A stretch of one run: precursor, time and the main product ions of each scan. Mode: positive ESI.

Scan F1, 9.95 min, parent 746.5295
m/e | abundance
--- | ---
184.0735 | 100
313.2727 | 16
117.0894 | 13
389.2537 | 13
621.4160 | 13
602.5281 | 12
175.1366 | 12
313.1981 | 11
233.1752 | 11
447.2923 | 10
744.5828 | 10
603.5372 | 10
563.3830 | 10
744.8301 | 9
505.3342 | 9
679.4582 | 8
186.1245 | 8
148.9976 | 7
335.2597 | 6
738.5040 | 6
185.0784 | 6
157.1056 | 6

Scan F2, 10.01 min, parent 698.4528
m/e | abundance
--- | ---
698.4544 | 100
599.5049 | 20
600.5117 | 10
597.4913 | 9
263.2406 | 7
575.4980 | 7
675.9613 | 5
337.2732 | 5
601.5070 | 4
598.4933 | 3
695.4549 | 3
384.3300 | 3

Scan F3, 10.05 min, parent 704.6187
m/e | abundance
--- | ---
704.6202 | 100
563.5092 | 4
184.0707 | 4
384.3251 | 4
576.5075 | 3
135.1162 | 2
702.6205 | 2
397.3825 | 2

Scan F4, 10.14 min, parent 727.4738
m/e | abundance
--- | ---
727.4739 | 100
710.6046 | 10
313.2752 | 6
725.4442 | 4
711.5899 | 4
335.2603 | 4
87.0440 | 3
704.4733 | 3
442.3176 | 3
664.6252 | 3
599.5020 | 3
589.5262 | 2
725.5605 | 2
591.3773 | 2

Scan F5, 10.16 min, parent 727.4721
m/e | abundance
--- | ---
727.4736 | 100
710.5893 | 10
313.2738 | 7
724.6046 | 6
704.4678 | 5
204.0857 | 5
704.9672 | 4
599.5111 | 4
711.5941 | 3
335.2631 | 3
725.5144 | 3
322.2728 | 3
533.3301 | 3
263.2355 | 3
442.3167 | 3
705.9756 | 2

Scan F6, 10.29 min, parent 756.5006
m/e | abundance
--- | ---
756.4943 | 100
184.0728 | 56
575.5007 | 9
337.2769 | 5
185.0797 | 5
733.9970 | 4
733.4884 | 4
599.5059 | 4
576.5128 | 3
475.2904 | 3
754.6077 | 2

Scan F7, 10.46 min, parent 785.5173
m/e | abundance
--- | ---
785.5153 | 100
184.0729 | 42
659.6033 | 4
782.5830 | 3
783.5439 | 3
591.3784 | 3
763.0164 | 2
87.0449 | 2
649.4066 | 2
762.5165 | 2
157.1172 | 2
200.1211 | 2
417.2415 | 2
104.1068 | 2
185.0695 | 2

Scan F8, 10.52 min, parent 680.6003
m/e | abundance
--- | ---
680.5997 | 100
296.2956 | 73
664.6247 | 31
324.3260 | 24
280.2640 | 23
297.2978 | 21
665.6421 | 15
298.2718 | 14
262.2528 | 14
677.4067 | 13
191.0825 | 12
280.2984 | 8
297.2545 | 8
159.1161 | 8
191.1773 | 7
646.6204 | 6
174.0559 | 6
678.3947 | 6
678.5924 | 6
602.5692 | 5

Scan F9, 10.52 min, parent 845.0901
m/e | abundance
--- | ---
845.0869 | 100
843.5692 | 12
843.5095 | 9
617.5119 | 7
184.0769 | 3
841.6474 | 2
679.4487 | 2
659.6037 | 2
599.5048 | 2
618.5267 | 2
737.5121 | 2
157.1219 | 2
563.3958 | 2

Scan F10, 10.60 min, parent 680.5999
m/e | abundance
--- | ---
680.6008 | 100
296.2960 | 99
297.2994 | 21
324.3271 | 20
297.2566 | 16
280.3018 | 11
678.6197 | 8
664.6224 | 7
677.4069 | 7
262.2555 | 6
189.1627 | 5
137.1330 | 4

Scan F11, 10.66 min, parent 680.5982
m/e | abundance
--- | ---
680.6009 | 100
296.2958 | 81
664.6270 | 15
324.3258 | 14
297.2567 | 14
135.1169 | 13
297.2967 | 11
280.2639 | 10
262.2536 | 9
677.4084 | 8
298.2747 | 7
270.2780 | 6
307.3253 | 6
175.1429 | 5
620.5632 | 5
678.4023 | 5
665.6289 | 5
325.3257 | 5
384.3881 | 4
677.3539 | 4
161.1284 | 4
191.1776 | 4

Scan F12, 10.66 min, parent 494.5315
m/e | abundance
--- | ---
494.5328 | 100
187.0372 | 34
453.3364 | 15
188.0393 | 5
336.7993 | 5
381.7988 | 4
426.7982 | 3
454.3391 | 3
491.2975 | 3
270.2762 | 2

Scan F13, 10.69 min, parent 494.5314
m/e | abundance
--- | ---
494.5320 | 100
187.0354 | 11
270.2792 | 4
453.3362 | 4
242.2472 | 4
426.7977 | 2
336.8013 | 2
491.2915 | 2
284.3068 | 1

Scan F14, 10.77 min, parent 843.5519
m/e | abundance
--- | ---
843.5559 | 100
617.5084 | 6
591.3679 | 4
841.0695 | 3
533.3303 | 3
765.5039 | 2
475.2883 | 2
841.5687 | 2
649.4205 | 2
820.5580 | 2
417.2482 | 2
592.3792 | 2
599.5040 | 2
650.4156 | 2
821.0509 | 2
200.1176 | 2
840.6504 | 2
841.6423 | 2
618.5125 | 2
707.4471 | 2
157.1235 | 2
600.5001 | 1

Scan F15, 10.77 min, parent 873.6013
m/e | abundance
--- | ---
873.6046 | 100
737.5111 | 3
595.4730 | 2
679.4644 | 2
157.1048 | 2
447.2998 | 2
389.2539 | 2
206.1382 | 2
505.3389 | 2
117.0940 | 2
871.6652 | 2
99.0816 | 1
621.4177 | 1
115.0750 | 1

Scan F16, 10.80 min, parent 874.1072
m/e | abundance
--- | ---
874.1075 | 100
872.5894 | 7
447.2921 | 3
505.3357 | 3
117.0955 | 3
680.4620 | 2
679.4662 | 2
389.2480 | 2
563.3757 | 2
737.5031 | 2
795.5427 | 2
503.3198 | 2
157.1261 | 2

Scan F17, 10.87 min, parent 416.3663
m/e | abundance
--- | ---
151.0755 | 100
150.0667 | 15
152.0791 | 11
191.1057 | 9
177.0946 | 5
176.0846 | 4

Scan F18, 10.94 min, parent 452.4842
m/e | abundance
--- | ---
452.4841 | 100
187.0384 | 4

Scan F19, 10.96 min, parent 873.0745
m/e | abundance
--- | ---
873.0806 | 100
475.2898 | 6
649.4164 | 4
591.3781 | 4
87.0445 | 3
533.3326 | 3
870.6065 | 3
200.1235 | 3
707.4448 | 3
870.0934 | 2
203.1273 | 2
359.2017 | 2
595.4726 | 2
765.4946 | 2
417.2458 | 2
418.2510 | 2
823.5425 | 2
708.4525 | 2
593.4628 | 2
115.0791 | 2
598.4954 | 2
592.3776 | 1

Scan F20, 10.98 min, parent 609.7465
m/e | abundance
--- | ---
609.7458 | 100
149.1347 | 7
607.5240 | 6
438.2948 | 5
409.2618 | 5
389.2471 | 5
299.3060 | 5
121.1021 | 5
282.2838 | 5

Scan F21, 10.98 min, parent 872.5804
m/e | abundance
--- | ---
872.5786 | 100
649.4108 | 4
475.2878 | 3
765.4965 | 3
591.3704 | 3
593.4640 | 2
200.1207 | 2
259.2081 | 2
870.1088 | 2
533.3350 | 2
870.5934 | 2
824.5357 | 2
87.0453 | 2
417.2428 | 2
227.1851 | 2
707.4551 | 2
595.4811 | 2
203.1256 | 1
596.4813 | 1
341.1893 | 1
534.3338 | 1
258.1635 | 1

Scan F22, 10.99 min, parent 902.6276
m/e | abundance
--- | ---
902.6262 | 100
447.2939 | 3
505.3415 | 3
186.1247 | 3
679.4670 | 3
157.1185 | 3
621.4171 | 3
233.1747 | 3
595.4728 | 3
389.2518 | 2
563.3680 | 2
737.4943 | 2
175.1333 | 2

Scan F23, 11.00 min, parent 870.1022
m/e | abundance
--- | ---
533.3279 | 100
475.2905 | 83
765.5101 | 62
591.3681 | 61
593.4567 | 57
87.0457 | 54
417.2464 | 52
649.4075 | 50
650.4160 | 48
823.5334 | 44
337.1656 | 43
359.2147 | 43
707.4531 | 40
457.2687 | 38

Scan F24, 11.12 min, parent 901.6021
m/e | abundance
--- | ---
901.5986 | 100
591.3708 | 5
707.4626 | 4
475.2873 | 4
200.1214 | 4
417.2444 | 4
766.4977 | 4
533.3273 | 4
595.4715 | 3
765.4914 | 3
899.6329 | 3
881.5768 | 3
899.1276 | 2
476.2962 | 2
649.4127 | 2
99.0825 | 2
359.2057 | 2
203.1278 | 2
824.5386 | 2
879.0818 | 2
157.1222 | 2
592.3798 | 1

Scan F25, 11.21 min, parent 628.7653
m/e | abundance
--- | ---
628.7597 | 100
625.3840 | 6
447.3010 | 4
625.2976 | 4

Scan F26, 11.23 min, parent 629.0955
m/e | abundance
--- | ---
629.0924 | 100
389.2557 | 5

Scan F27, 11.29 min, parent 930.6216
m/e | abundance
--- | ---
930.6182 | 100
765.4991 | 5
591.3691 | 4
533.3344 | 4
99.0815 | 4
928.6451 | 4
928.1420 | 4
175.1339 | 3
475.2997 | 3
417.2543 | 2
707.4562 | 2
649.4052 | 2
592.3775 | 2
621.4219 | 2
737.5034 | 2
200.1213 | 2
708.4468 | 2
823.5368 | 2
203.1292 | 2

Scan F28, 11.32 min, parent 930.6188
m/e | abundance
--- | ---
930.6214 | 100
649.4108 | 3
707.4625 | 3
928.1495 | 3
928.6476 | 3
475.2828 | 3
765.5079 | 3
708.4636 | 2
823.5558 | 2
203.1287 | 2
533.3274 | 2
591.3788 | 2
157.1252 | 2
592.3810 | 2
907.6208 | 2
177.1142 | 2
99.0809 | 2
200.1171 | 2
927.7296 | 2
795.5455 | 2
417.2470 | 2

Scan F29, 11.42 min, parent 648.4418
m/e | abundance
--- | ---
648.4419 | 100
160.0779 | 7
467.2893 | 4

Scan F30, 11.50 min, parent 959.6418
m/e | abundance
--- | ---
959.6425 | 100
957.7250 | 4
957.6544 | 4
157.1201 | 4
765.5043 | 4
417.2504 | 3
650.4290 | 3
533.3339 | 2
261.1705 | 2
505.3378 | 2
117.0921 | 2
679.4525 | 2
957.1788 | 2
591.3828 | 2

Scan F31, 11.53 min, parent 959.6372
m/e | abundance
--- | ---
959.6431 | 100
957.6832 | 6
957.1636 | 4
87.0448 | 4
765.4990 | 4
707.4566 | 3
533.3289 | 3
200.1201 | 3
795.5435 | 3
287.1855 | 3
157.1067 | 2
233.1787 | 2

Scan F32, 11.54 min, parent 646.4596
m/e | abundance
--- | ---
632.0889 | 100
186.1254 | 93

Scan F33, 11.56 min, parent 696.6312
m/e | abundance
--- | ---
696.6313 | 100
338.3431 | 17
339.3492 | 5
364.3619 | 5
135.1180 | 4
694.6135 | 4
189.1616 | 3
636.6098 | 2
322.3498 | 2
326.2937 | 2
325.2946 | 1
203.1815 | 1
201.1654 | 1
147.1190 | 1
323.3466 | 1
637.6060 | 1
191.1794 | 1
161.1302 | 1
95.0879 | 1
298.3103 | 1
678.6282 | 1
121.1031 | 1

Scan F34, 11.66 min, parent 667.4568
m/e | abundance
--- | ---
667.4534 | 100
409.2758 | 4
351.2187 | 3
621.4205 | 3

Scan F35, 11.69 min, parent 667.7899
m/e | abundance
--- | ---
667.7884 | 100
651.4409 | 4
651.7785 | 4
438.2839 | 3
505.3335 | 3
467.3120 | 2
447.2951 | 2
563.3798 | 2
87.0434 | 2
191.1821 | 2
652.4457 | 2
665.5305 | 2

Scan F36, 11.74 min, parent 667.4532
m/e | abundance
--- | ---
667.4542 | 100
664.6336 | 2
380.2506 | 2
438.2931 | 2
438.7957 | 2
467.3058 | 1
423.2629 | 1
452.7864 | 1
191.1817 | 1
389.2510 | 1
563.3827 | 1
496.8362 | 1

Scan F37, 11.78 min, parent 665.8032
m/e | abundance
--- | ---
409.2747 | 100
117.0892 | 88
438.2865 | 86
233.1732 | 77
325.2947 | 76
331.2132 | 73
136.0564 | 68

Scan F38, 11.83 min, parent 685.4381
m/e | abundance
--- | ---
685.4376 | 100
685.3225 | 2

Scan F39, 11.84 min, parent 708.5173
m/e | abundance
--- | ---
607.3924 | 100
663.4575 | 93
551.3294 | 86
495.2686 | 64
664.4602 | 46
608.3976 | 41
552.3302 | 29
496.2697 | 23
609.3980 | 11
665.4601 | 10
553.3378 | 8
706.4866 | 6
439.1977 | 6
705.4678 | 5
708.5109 | 4

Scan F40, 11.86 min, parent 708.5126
m/e | abundance
--- | ---
551.3322 | 100
607.3923 | 83
663.4552 | 82
495.2672 | 80
664.4600 | 49
608.3931 | 38
552.3323 | 37
439.2070 | 14
496.2743 | 13
705.4636 | 9
609.3942 | 8
665.4648 | 8
705.8055 | 7
497.2831 | 6
553.3350 | 5
706.4836 | 5
708.5131 | 5
706.1346 | 5

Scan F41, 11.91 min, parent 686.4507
m/e | abundance
--- | ---
686.4490 | 100
481.3081 | 6
282.2798 | 5
670.7860 | 5
539.3619 | 4

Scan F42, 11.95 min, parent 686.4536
m/e | abundance
--- | ---
686.4523 | 100
671.4462 | 5
671.1176 | 3
452.2816 | 3
539.3512 | 3
670.7597 | 3
394.2361 | 3

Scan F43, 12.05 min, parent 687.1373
m/e | abundance
--- | ---
687.1356 | 100
685.4365 | 6
679.4608 | 2
671.1250 | 2
525.3424 | 2
670.7889 | 2
447.2892 | 1
467.3121 | 1
409.2736 | 1
685.5707 | 1

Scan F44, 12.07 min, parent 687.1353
m/e | abundance
--- | ---
687.1373 | 100
685.4365 | 10
389.2549 | 2
438.7862 | 2
409.7644 | 2
438.2945 | 2
380.7501 | 1
670.7611 | 1
505.3347 | 1

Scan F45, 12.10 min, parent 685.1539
m/e | abundance
--- | ---
380.7487 | 100
409.2641 | 91
438.2926 | 82
380.2535 | 79
505.3394 | 79
683.4616 | 75
683.4274 | 73

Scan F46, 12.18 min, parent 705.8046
m/e | abundance
--- | ---
705.8012 | 100
690.4608 | 9
703.5709 | 6
686.8119 | 4
641.5303 | 4
692.6068 | 4

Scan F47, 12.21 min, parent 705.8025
m/e | abundance
--- | ---
705.8012 | 100
690.4548 | 8
324.3282 | 6
690.1324 | 6
703.5917 | 5
686.7991 | 4
364.3544 | 4
690.8101 | 4
703.5143 | 3

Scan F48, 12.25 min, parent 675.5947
m/e | abundance
--- | ---
675.5912 | 100
377.3210 | 4

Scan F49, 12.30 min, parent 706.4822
m/e | abundance
--- | ---
706.4841 | 100
324.3247 | 11
703.5608 | 5
692.6621 | 5
262.2564 | 4
325.3347 | 4
298.2731 | 4
690.1272 | 3
481.3289 | 3
280.2646 | 3
690.4697 | 3

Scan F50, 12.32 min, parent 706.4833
m/e | abundance
--- | ---
706.4848 | 100
324.3276 | 13
692.6547 | 8
325.3336 | 5
262.2589 | 3
674.6281 | 3
607.3893 | 3
686.8022 | 3

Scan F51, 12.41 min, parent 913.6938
m/e | abundance
--- | ---
913.6901 | 100
317.2092 | 8
635.4630 | 5
636.4697 | 3
633.4489 | 3
910.5847 | 2
634.4578 | 2
318.2131 | 2
597.4855 | 2
598.4822 | 1

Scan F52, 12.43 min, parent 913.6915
m/e | abundance
--- | ---
913.6912 | 100
317.2073 | 11
635.4669 | 7
633.4486 | 6
597.4899 | 3
634.4595 | 2
318.2083 | 2
636.4617 | 2
619.4634 | 2
621.4821 | 2
598.4926 | 1

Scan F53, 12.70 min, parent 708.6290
m/e | abundance
--- | ---
708.6318 | 100
324.3280 | 53
325.3293 | 20
706.4874 | 16
297.2573 | 13
352.3576 | 12
705.8031 | 11
706.1476 | 9
706.6270 | 6
109.1027 | 5
187.1480 | 5
335.3553 | 5
705.4496 | 4

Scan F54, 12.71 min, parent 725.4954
m/e | abundance
--- | ---
725.4976 | 100
148.9948 | 8

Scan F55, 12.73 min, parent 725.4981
m/e | abundance
--- | ---
725.4966 | 100
148.9984 | 6
685.4465 | 6
409.2708 | 5

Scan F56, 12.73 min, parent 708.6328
m/e | abundance
--- | ---
708.6302 | 100
324.3268 | 49
706.4821 | 14
325.3286 | 10
352.3578 | 10
706.1462 | 8
297.2633 | 8
308.3325 | 6
705.8020 | 5
706.6380 | 5
648.6072 | 4
338.3422 | 4
291.2271 | 3
309.3333 | 3

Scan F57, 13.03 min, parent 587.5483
m/e | abundance
--- | ---
587.5488 | 100
170.9602 | 2

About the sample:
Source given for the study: food metagenome
Instrument: maXis
Method: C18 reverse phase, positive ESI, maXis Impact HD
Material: food
Study: GFOP - Food - Plate1-26;28
